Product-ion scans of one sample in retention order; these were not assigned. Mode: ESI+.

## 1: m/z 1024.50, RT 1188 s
562.3256 100%; 1001.5614 64%; 1017.6163 56%; 1005.6338 42%; 1019.4934 42%; 546.3426 35%; 1015.4621 32%; 1017.2717 31%; 1022.6823 29%; 1003.0040 29%; 1000.5447 29%; 1012.6165 28%; 1010.6957 27%; 1008.6614 27%; 563.1923 26%; 563.3369 25%; 1014.4866 24%; 1010.4102 24%; 1002.1047 24%; 1015.6569 23%; 1004.6217 23%; 541.2773 22%; 588.3380 21%; 1013.4957 21%; 1009.1132 21%; 1004.1373 21%; 1018.5273 20%; 1005.3618 20%

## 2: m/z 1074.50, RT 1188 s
562.3406 100%; 1069.4542 84%; 1058.6051 73%; 1067.6176 72%; 1066.7646 63%; 1066.3777 58%; 1060.6915 58%; 1056.1824 53%; 1063.6663 47%; 1068.0262 47%; 1059.3994 47%; 1055.7637 47%; 1068.6443 45%; 298.3441 45%; 1061.6814 45%; 940.2167 44%; 1063.4714 42%; 1062.6219 42%; 1061.5732 42%; 1060.4905 42%; 588.3644 41%; 797.0841 41%; 564.3424 40%; 1067.9017 40%; 1062.0947 40%; 1070.6622 37%; 1059.5420 37%; 1054.7366 37%

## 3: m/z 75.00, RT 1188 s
59.0480 100%; 53.0013 12%; 69.0439 10%; 61.0277 9%; 70.0626 7%; 60.0478 7%; 73.0595 6%; 51.0218 5%

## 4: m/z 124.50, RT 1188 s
118.0862 100%; 59.0492 46%; 58.0663 46%; 65.0392 35%; 73.0647 33%; 121.0308 29%; 59.0725 24%; 122.0919 14%; 72.0816 13%; 77.0394 13%; 119.0868 11%; 93.0344 9%; 79.0543 9%; 115.0538 9%; 57.0597 9%; 91.0552 8%; 93.0595 7%; 121.0897 6%; 60.0453 6%; 66.0441 6%; 100.0742 6%; 121.0655 6%; 117.0680 6%; 100.1177 6%; 61.0323 6%; 114.0915 5%; 122.0300 5%; 80.0506 5%

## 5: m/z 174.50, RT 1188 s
158.1538 100%; 149.0222 45%; 135.0457 29%; 158.0930 19%; 91.0545 16%; 135.1027 16%; 150.0275 15%; 171.1389 15%; 105.0703 14%; 152.1434 14%; 159.1572 13%; 133.0625 12%; 121.0275 11%; 73.0631 11%; 107.0499 11%; 117.0696 11%; 163.1274 10%; 163.0477 10%; 170.0988 10%; 77.0403 10%; 57.0698 10%; 89.0604 10%; 81.0680 9%; 67.0546 9%; 152.0660 9%; 151.1129 9%; 109.0598 9%; 144.0842 8%

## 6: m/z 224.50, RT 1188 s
149.0239 100%; 205.1591 55%; 220.1817 28%; 159.0662 21%; 207.1662 17%; 145.1009 16%; 131.0858 16%; 219.1751 15%; 177.0524 15%; 133.0991 13%; 165.0699 12%; 121.1006 12%; 195.1317 12%; 217.1086 11%; 107.0865 11%; 175.1462 11%; 135.1169 11%; 91.0534 11%; 93.0702 11%; 206.1645 11%; 222.1174 11%; 155.0722 10%; 134.0950 10%; 135.0791 10%; 209.1570 10%; 73.0657 10%; 208.1672 10%; 143.0836 10%

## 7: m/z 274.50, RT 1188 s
149.0222 100%; 150.0257 10%; 205.0867 6%; 74.0955 6%; 256.2969 6%; 121.0259 4%; 57.0693 4%

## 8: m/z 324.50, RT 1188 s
300.3508 100%; 281.2458 88%; 301.1408 63%; 317.1135 61%; 304.2975 55%; 321.2384 46%; 147.0785 38%; 282.2480 30%; 279.2296 29%; 251.1959 26%; 305.3012 25%; 317.2079 25%; 295.2303 24%; 199.1693 23%; 297.2371 22%; 95.0837 21%; 186.2210 21%; 277.2187 21%; 123.1149 21%; 91.0533 19%; 310.3099 19%; 253.1894 19%; 283.2615 18%; 291.2297 18%; 279.1652 18%; 307.2554 18%; 112.8939 17%; 183.1009 17%

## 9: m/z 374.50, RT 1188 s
331.2635 100%; 149.0234 91%; 355.2380 72%; 358.3667 63%; 370.2896 49%; 191.1067 45%; 227.1272 44%; 177.1271 41%; 319.2646 40%; 329.2549 38%; 349.2762 37%; 371.3003 34%; 361.2703 32%; 351.3018 30%; 333.2821 30%; 279.2313 29%; 163.0739 29%; 359.3759 28%; 129.0545 28%; 372.2413 27%; 147.0717 27%; 347.2540 26%; 173.1345 25%; 371.2455 25%; 367.2825 25%; 355.0734 24%; 371.1075 24%; 325.2646 24%

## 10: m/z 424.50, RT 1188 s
397.2997 100%; 271.1559 84%; 401.3153 81%; 389.3394 69%; 391.3006 67%; 413.3409 65%; 387.3213 64%; 411.3245 62%; 419.3081 61%; 414.3392 59%; 421.3208 56%; 407.3381 49%; 405.2437 47%; 406.2740 47%; 415.3160 46%; 403.3272 46%; 221.1516 46%; 413.2713 45%; 347.3163 42%; 385.3194 41%; 373.2851 40%; 355.2639 39%; 405.3329 37%; 409.2885 37%; 133.0902 36%; 279.2318 32%; 393.3040 32%; 400.3470 31%

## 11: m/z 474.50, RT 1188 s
463.3431 100%; 441.3193 83%; 447.3472 75%; 223.1693 68%; 465.3562 67%; 445.3307 64%; 457.2368 50%; 413.3409 47%; 445.1231 46%; 458.3504 45%; 461.3276 45%; 429.3328 45%; 431.3512 45%; 341.0173 44%; 449.3586 43%; 315.1801 41%; 427.3194 39%; 467.3648 33%; 452.3727 29%; 385.3141 28%; 453.3592 26%; 403.3254 25%; 466.3586 25%; 446.3406 22%; 401.3172 22%; 450.3649 22%; 432.3522 22%; 459.3023 21%

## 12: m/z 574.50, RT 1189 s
562.3275 100%; 567.3276 81%; 550.3862 74%; 551.3878 53%; 563.3284 48%; 568.3311 29%; 550.6248 29%; 184.0710 28%; 503.2519 22%; 559.4618 22%; 571.3420 21%; 564.3310 19%; 569.3220 17%; 572.3670 17%; 557.3547 15%; 104.1052 15%; 565.3460 14%; 561.3120 14%; 552.3907 13%; 133.0843 13%; 307.2638 12%; 561.4840 11%; 551.6270 11%; 569.4320 10%; 555.3559 10%; 403.1457 9%; 560.4755 9%; 558.3677 9%

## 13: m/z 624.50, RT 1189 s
611.3525 100%; 610.1865 74%; 617.4310 74%; 612.1752 47%; 611.1887 47%; 355.0690 43%; 184.0721 40%; 615.4380 40%; 616.1749 39%; 605.3597 37%; 622.4380 32%; 307.2638 29%; 613.1934 27%; 612.3591 27%; 618.4390 26%; 613.3481 25%; 619.4803 25%; 356.0679 24%; 617.1675 23%; 621.4232 22%; 133.0848 22%; 616.4458 21%; 600.3992 21%; 603.3211 18%; 603.4185 18%; 602.4021 18%; 619.3874 18%; 221.0857 17%

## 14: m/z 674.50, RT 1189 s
656.4977 100%; 657.5009 46%; 184.0740 20%; 655.3849 16%; 157.1234 15%; 658.4980 15%; 639.4656 14%; 666.4685 12%; 661.4389 12%; 663.4434 7%; 653.4380 7%; 215.1638 6%; 662.4352 6%; 640.4659 5%; 99.0816 5%; 657.3807 4%; 659.4286 4%; 669.5057 4%; 659.5151 4%; 667.4819 4%; 654.4097 3%; 133.0851 3%

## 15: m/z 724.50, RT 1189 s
703.5765 100%; 184.0730 69%; 704.5769 49%; 713.4954 23%; 705.5691 16%; 722.5123 13%; 682.4619 9%; 714.4973 8%; 709.4512 7%; 716.4927 6%; 185.0764 6%; 715.9711 6%; 705.4581 5%; 701.4035 5%; 706.5414 5%; 307.2660 5%; 654.4135 5%; 683.4447 4%; 707.4481 4%; 702.4343 4%; 581.2910 4%; 715.5044 4%; 711.3874 4%; 706.3989 4%; 717.5089 4%; 705.4087 4%; 715.4512 3%; 703.4688 3%

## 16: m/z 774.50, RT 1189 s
756.5532 100%; 184.0743 91%; 753.4741 63%; 768.5178 53%; 757.5527 48%; 766.5280 42%; 760.5292 42%; 758.2275 40%; 759.4976 34%; 767.4910 26%; 769.4841 25%; 770.5295 24%; 760.0131 24%; 307.2630 23%; 767.5506 23%; 772.4359 22%; 759.2184 21%; 772.5887 21%; 754.5120 21%; 538.4878 20%; 758.5441 19%; 755.5072 16%; 309.2755 16%; 771.4541 15%; 133.0860 15%; 761.4335 15%; 757.3577 15%; 759.4147 15%

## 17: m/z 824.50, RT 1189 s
806.5690 100%; 807.5704 56%; 184.0735 30%; 803.5247 27%; 804.0156 24%; 307.2614 20%; 808.5813 19%; 820.5246 19%; 804.5463 19%; 818.5134 15%; 821.6028 13%; 805.5459 12%; 814.5014 11%; 562.3267 11%; 816.5912 10%; 822.5641 9%; 812.5606 9%; 802.5895 8%; 810.5583 8%; 815.7046 6%; 177.1127 6%; 795.5226 6%; 817.0244 6%; 785.4443 6%; 802.4287 5%; 814.9888 5%; 816.4438 5%; 813.5010 5%

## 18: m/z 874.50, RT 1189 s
869.5490 100%; 870.5764 62%; 870.0629 59%; 854.5464 35%; 858.5117 32%; 867.4988 31%; 864.6215 30%; 855.5654 29%; 869.0026 27%; 859.0171 26%; 869.9798 26%; 562.3281 26%; 859.5319 26%; 851.4984 25%; 852.8004 24%; 307.2642 23%; 868.4901 21%; 853.5214 21%; 867.7975 20%; 577.5135 20%; 852.4970 20%; 578.5106 20%; 866.5957 19%; 857.5202 18%; 851.6028 18%; 855.1906 17%; 858.0120 17%; 853.8174 16%

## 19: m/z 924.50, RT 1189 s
913.5848 100%; 914.0942 79%; 901.5219 66%; 921.5796 65%; 912.5128 63%; 902.0472 55%; 562.3394 55%; 913.0151 52%; 906.6186 51%; 627.5298 50%; 919.5744 49%; 907.2678 47%; 914.5986 43%; 915.5961 43%; 563.3234 41%; 902.4830 39%; 918.4982 38%; 910.5864 38%; 905.5350 36%; 922.0336 35%; 920.6589 35%; 914.5262 35%; 919.4604 35%; 908.5715 35%; 503.2301 34%; 922.5811 33%; 904.5775 33%; 754.3174 33%

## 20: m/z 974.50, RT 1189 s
562.3265 100%; 958.5889 83%; 953.6039 80%; 969.0886 71%; 953.9933 70%; 955.0366 68%; 965.5252 63%; 957.0280 60%; 972.6540 53%; 968.0897 53%; 546.3455 53%; 968.5977 50%; 967.4957 50%; 960.4919 50%; 597.2382 49%; 950.6597 48%; 954.6073 48%; 298.3468 46%; 503.1781 45%; 965.4118 45%; 962.6318 45%; 957.5811 42%; 966.4620 40%; 964.5546 40%; 955.5206 40%; 959.8822 40%; 957.5297 40%; 953.6705 40%

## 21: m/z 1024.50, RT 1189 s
562.3232 100%; 546.3552 51%; 1000.6733 50%; 1012.6104 48%; 1012.0974 48%; 1013.6635 43%; 1001.5938 41%; 1013.0951 40%; 1012.6736 38%; 1002.1336 38%; 1017.6588 37%; 1021.5578 35%; 1005.6312 35%; 1003.6403 33%; 1005.4879 33%; 1020.5532 32%; 1019.5466 32%; 1002.5873 30%; 1018.5168 28%; 563.2232 27%; 1014.5729 27%; 1013.5771 27%; 505.3692 27%; 1022.0578 25%; 1005.8935 25%; 638.3502 25%; 742.4955 24%; 563.3307 22%

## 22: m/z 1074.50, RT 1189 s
562.3345 100%; 1067.5360 92%; 1056.6328 91%; 1067.6488 70%; 1050.9036 69%; 1057.8542 64%; 1055.7286 59%; 1071.4055 57%; 1072.6198 54%; 1055.5553 53%; 1067.7096 51%; 1056.1725 51%; 1059.6116 48%; 1066.9498 48%; 1053.6251 48%; 1070.5265 43%; 1065.7001 43%; 298.3457 41%; 1064.7289 40%; 1061.6597 40%; 1061.3203 37%; 1066.5966 35%; 741.5468 34%; 714.4962 33%; 1070.3333 32%; 1068.8158 32%; 1066.7577 32%; 1067.3235 32%

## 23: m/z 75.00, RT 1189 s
59.0482 100%; 69.0442 25%; 61.0335 21%; 56.0493 16%; 53.0006 12%; 70.0627 12%; 60.0461 11%; 53.0378 8%; 55.0526 7%; 73.0622 6%; 72.0772 6%; 50.0132 5%; 67.0387 5%; 60.0788 4%; 67.0535 3%

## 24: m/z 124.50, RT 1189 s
118.0870 100%; 59.0507 65%; 65.0390 49%; 58.0656 49%; 121.0294 38%; 73.0652 33%; 122.0965 23%; 59.0731 21%; 77.0387 20%; 119.0893 19%; 67.0520 19%; 72.0810 19%; 108.0797 17%; 114.0910 17%; 91.0549 16%; 61.0307 15%; 120.0808 14%; 70.0666 11%; 117.0701 11%; 79.0550 11%; 106.0662 10%; 93.0629 9%; 55.0548 9%; 93.0355 8%; 108.0533 8%; 95.0871 8%; 107.0872 7%; 89.0596 7%

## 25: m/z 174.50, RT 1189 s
158.1550 100%; 149.0244 45%; 135.0453 24%; 73.0649 22%; 133.0692 21%; 135.1060 19%; 102.0923 14%; 163.1256 12%; 151.1103 12%; 156.0873 11%; 152.1412 11%; 149.1104 11%; 59.0493 11%; 136.0524 11%; 132.0849 11%; 162.1200 11%; 168.1391 10%; 158.0943 10%; 150.0298 10%; 170.0898 9%; 119.0503 9%; 119.0863 9%; 157.0888 9%; 136.0844 8%; 89.0614 8%; 172.1079 8%; 159.1574 8%; 93.0576 8%

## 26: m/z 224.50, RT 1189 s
149.0231 100%; 205.1582 57%; 159.0634 24%; 220.1827 19%; 217.1096 18%; 93.0708 17%; 219.1765 17%; 203.1510 16%; 177.0511 16%; 95.0855 13%; 145.1036 12%; 207.1653 12%; 141.0020 11%; 158.0280 11%; 107.0854 11%; 206.1590 11%; 121.0301 11%; 173.0816 11%; 91.0541 10%; 77.0378 10%; 222.1122 10%; 129.0702 10%; 69.0688 10%; 207.1080 10%; 131.0873 10%; 121.0996 9%; 105.0678 9%; 73.0654 9%

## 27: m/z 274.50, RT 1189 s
149.0223 100%; 150.0253 12%; 205.0847 8%; 256.2994 6%; 74.0959 5%; 57.0691 4%; 121.0272 4%

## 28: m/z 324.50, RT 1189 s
300.3533 100%; 317.1122 73%; 321.2391 65%; 304.3020 62%; 281.2482 56%; 147.0798 52%; 310.3110 41%; 279.2322 37%; 186.2207 34%; 282.2505 29%; 301.1434 29%; 317.2061 25%; 277.2178 23%; 311.1924 22%; 112.8951 21%; 319.2302 21%; 312.3449 20%; 133.1009 19%; 81.0682 19%; 183.0991 19%; 95.0844 18%; 283.2621 18%; 295.2257 18%; 135.1191 17%; 91.0539 17%; 313.1342 17%; 293.1967 17%; 69.0694 16%

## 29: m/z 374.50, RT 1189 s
331.2621 100%; 358.3667 77%; 149.0237 77%; 227.1269 58%; 370.2955 49%; 355.2241 46%; 349.2731 45%; 329.2507 34%; 350.2975 32%; 177.1265 31%; 347.2633 30%; 363.3140 29%; 299.1625 29%; 365.2714 28%; 355.0701 28%; 332.2647 27%; 191.1053 27%; 163.0761 26%; 305.2481 25%; 361.2725 25%; 371.3030 25%; 368.3143 25%; 359.3664 24%; 343.2698 24%; 341.0942 23%; 371.2296 20%; 319.2627 20%; 333.2759 20%

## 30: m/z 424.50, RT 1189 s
389.3396 100%; 397.2947 92%; 271.1552 90%; 413.3427 84%; 387.3278 75%; 414.3332 69%; 403.3245 68%; 391.2936 58%; 407.3405 55%; 401.3164 53%; 221.1546 51%; 419.3140 50%; 411.3253 46%; 405.2423 44%; 413.2689 41%; 355.2652 40%; 403.2285 39%; 383.3022 39%; 385.3060 38%; 406.2751 38%; 415.3228 38%; 375.3091 36%; 393.3103 35%; 405.3376 35%; 421.3302 34%; 347.3084 34%; 417.2895 33%; 185.1212 32%

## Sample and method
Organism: Homo sapiens
Instrument: TripleTOF 5600+
Study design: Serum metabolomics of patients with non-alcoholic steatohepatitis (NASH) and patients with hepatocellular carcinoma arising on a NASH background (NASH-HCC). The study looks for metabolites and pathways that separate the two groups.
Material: serum
Clinical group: NASH with hepatocellular carcinoma
Method: SWATH positive mode
Title: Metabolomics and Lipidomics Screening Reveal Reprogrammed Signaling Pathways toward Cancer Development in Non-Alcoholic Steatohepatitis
